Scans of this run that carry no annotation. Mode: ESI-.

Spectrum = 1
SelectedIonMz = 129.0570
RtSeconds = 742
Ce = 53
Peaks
[51.3393,76]
[51.7769,70]
[82.2683,75]
[84.9437,100]
[90.8110,70]

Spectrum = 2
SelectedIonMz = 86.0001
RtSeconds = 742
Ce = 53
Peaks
[86.0001,100]

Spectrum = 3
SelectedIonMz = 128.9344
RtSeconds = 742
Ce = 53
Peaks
[54.1326,35]
[61.2747,37]
[84.9437,100]
[91.0418,34]
[113.4594,39]
[120.6380,46]

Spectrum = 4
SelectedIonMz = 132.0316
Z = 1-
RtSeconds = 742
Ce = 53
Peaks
[71.0142,33]
[88.0414,35]
[89.0444,100]
[116.0085,33]

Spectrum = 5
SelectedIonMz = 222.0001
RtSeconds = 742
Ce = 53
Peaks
[59.9567,15]
[71.0140,57]
[84.9881,19]
[85.9721,16]
[150.8293,18]
[154.0134,100]

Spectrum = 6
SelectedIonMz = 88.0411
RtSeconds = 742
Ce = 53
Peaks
[50.8738,14]
[54.0680,14]
[65.7083,16]
[68.5571,14]
[70.7090,15]
[70.9671,17]
[88.0412,100]

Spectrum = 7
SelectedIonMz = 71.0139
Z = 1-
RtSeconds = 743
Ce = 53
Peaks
[54.3372,31]
[71.0139,100]

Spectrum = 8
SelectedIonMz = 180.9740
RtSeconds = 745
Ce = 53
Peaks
[54.3557,66]
[85.7041,84]
[108.7230,90]
[110.6403,83]
[138.5058,83]
[160.4547,100]
[175.8125,84]

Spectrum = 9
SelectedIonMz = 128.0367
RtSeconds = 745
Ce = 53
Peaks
[53.2895,31]
[55.1612,34]
[66.4557,31]
[73.5027,39]
[95.3083,34]
[113.7199,35]
[114.0131,41]
[128.0367,100]

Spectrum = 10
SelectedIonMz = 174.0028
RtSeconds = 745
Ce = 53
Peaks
[58.2147,5]
[61.9884,100]
[77.6294,6]
[88.1647,5]
[93.9201,7]
[117.0593,5]
[134.3828,6]

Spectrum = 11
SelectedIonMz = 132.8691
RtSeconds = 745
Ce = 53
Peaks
[58.9507,3]
[63.9002,3]
[71.0139,5]
[89.0442,5]
[91.9775,4]
[132.8692,100]

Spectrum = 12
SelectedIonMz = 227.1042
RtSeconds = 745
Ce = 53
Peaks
[71.1031,53]
[117.1597,71]
[127.0888,79]
[147.1349,79]
[227.1056,100]

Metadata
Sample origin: Rattus norvegicus
Mass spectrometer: Thermo Q Exactive Orbitrap
Preparation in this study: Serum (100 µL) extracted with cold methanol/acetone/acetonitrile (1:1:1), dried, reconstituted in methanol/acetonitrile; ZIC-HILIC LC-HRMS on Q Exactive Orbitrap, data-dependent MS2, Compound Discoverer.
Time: 3 weeks treatment
Health: control (group housed)
Treatment: vehicle (saline)
Material: serum
This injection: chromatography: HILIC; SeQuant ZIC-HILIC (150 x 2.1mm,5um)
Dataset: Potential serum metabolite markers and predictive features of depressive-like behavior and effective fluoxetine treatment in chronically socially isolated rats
